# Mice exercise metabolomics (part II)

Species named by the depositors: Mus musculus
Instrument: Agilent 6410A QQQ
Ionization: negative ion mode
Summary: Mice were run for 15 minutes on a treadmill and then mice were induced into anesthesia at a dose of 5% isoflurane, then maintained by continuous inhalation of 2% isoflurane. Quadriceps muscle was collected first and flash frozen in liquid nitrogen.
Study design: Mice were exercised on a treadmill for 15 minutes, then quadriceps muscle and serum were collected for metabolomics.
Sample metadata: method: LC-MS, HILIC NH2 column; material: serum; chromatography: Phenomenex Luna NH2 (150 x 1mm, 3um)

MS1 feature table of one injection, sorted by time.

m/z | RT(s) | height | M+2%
332.921 | 1993 | 9.1e2 | -
180.995 | 1993 | 9.0e2 | -
286.104 | 1994 | 1.2e3 | -
209.939 | 1995 | 1.3e3 | -
326.032 | 1995 | 1.1e3 | -
330.981 | 1995 | 9.9e2 | -
225.083 | 1995 | 9.3e2 | -
59.017 | 1996 | 1.5e3 | -
288.075 | 1996 | 8.2e2 | -
417.079 | 1997 | 2.0e3 | -
234.925 | 1997 | 1.8e3 | -
199.808 | 1997 | 1.0e3 | -
180.992 | 1997 | 8.2e2 | -
174.064 | 1998 | 8.1e2 | -
341.035 | 1999 | 9.2e2 | -
263.058 | 2000 | 2.0e3 | -
227.202 | 2001 | 1.2e3 | -
174.956 | 2001 | 1.0e3 | -
487.289 | 2001 | 7.8e2 | -
336.902 | 2002 | 1.7e3 | -
271.090 | 2002 | 1.2e3 | -
284.267 | 2003 | 7.5e2 | -
314.908 | 2004 | 1.0e3 | -
280.987 | 2004 | 9.5e2 | -
263.060 | 2005 | 1.8e3 | -
174.958 | 2005 | 1.4e3 | -
649.076 | 2005 | 8.7e2 | -
288.073 | 2005 | 8.0e2 | -
235.185 | 2006 | 1.0e3 | -
241.221 | 2006 | 9.8e2 | -
211.070 | 2006 | 9.6e2 | -
180.996 | 2006 | 8.1e2 | -
312.910 | 2007 | 2.1e3 | -
136.938 | 2007 | 1.3e3 | -
214.917 | 2007 | 9.5e2 | -
275.112 | 2007 | 8.3e2 | -
388.135 | 2008 | 8.3e2 | -
195.036 | 2010 | 1.2e3 | -
330.974 | 2010 | 9.8e2 | -
212.931 | 2010 | 7.8e2 | -
356.997 | 2010 | 7.7e2 | -
160.845 | 2010 | 7.7e2 | -
327.023 | 2011 | 1.1e3 | -
211.067 | 2012 | 9.9e2 | -
284.271 | 2012 | 8.4e2 | -
194.909 | 2013 | 2.0e3 | -
196.905 | 2013 | 9.1e2 | -
330.081 | 2015 | 9.5e2 | -
330.980 | 2017 | 7.9e2 | -
365.032 | 2018 | 7.6e2 | -
197.810 | 2019 | 2.1e3 | -
364.892 | 2019 | 9.0e2 | -
286.104 | 2019 | 7.9e2 | -
257.929 | 2020 | 9.1e2 | -
250.985 | 2020 | 8.6e2 | -
253.014 | 2020 | 7.9e2 | -
271.088 | 2021 | 1.3e3 | -
180.995 | 2021 | 8.4e2 | -
225.080 | 2022 | 8.9e2 | -
121.032 | 2023 | 1.2e3 | -
316.066 | 2023 | 9.0e2 | -
209.938 | 2024 | 1.9e3 | -
329.096 | 2024 | 1.3e3 | -
136.942 | 2025 | 9.5e2 | -
261.132 | 2026 | 8.1e2 | -
271.159 | 2026 | 7.4e2 | -
339.037 | 2027 | 1.8e3 | -
177.044 | 2028 | 1.6e3 | -
227.204 | 2029 | 1.3e3 | -
130.995 | 2029 | 1.1e3 | -
180.992 | 2029 | 1.1e3 | -
211.068 | 2029 | 9.2e2 | -
195.038 | 2029 | 8.8e2 | -
332.919 | 2029 | 8.5e2 | -
341.039 | 2029 | 7.7e2 | -
199.807 | 2030 | 1.0e3 | -
292.898 | 2030 | 8.6e2 | -
235.181 | 2031 | 1.1e3 | -
136.939 | 2032 | 1.5e3 | -
230.991 | 2032 | 9.5e2 | -
292.894 | 2032 | 8.6e2 | -
417.075 | 2034 | 1.9e3 | -
248.045 | 2035 | 2.2e3 | -
250.981 | 2035 | 1.1e3 | -
233.042 | 2036 | 7.5e2 | -
272.887 | 2037 | 1.1e3 | -
195.034 | 2037 | 9.7e2 | -
331.100 | 2037 | 8.4e2 | -
143.111 | 2038 | 1.9e3 | -
233.924 | 2038 | 1.6e3 | -
880.021 | 2038 | 1.1e3 | -
211.067 | 2038 | 8.0e2 | -
199.170 | 2039 | 1.1e3 | -
272.883 | 2039 | 1.0e3 | -
234.003 | 2039 | 8.8e2 | -
276.052 | 2039 | 8.6e2 | -
209.068 | 2040 | 1.2e3 | -
310.903 | 2040 | 7.9e2 | -
241.215 | 2040 | 7.4e2 | -
171.141 | 2041 | 2.0e3 | -
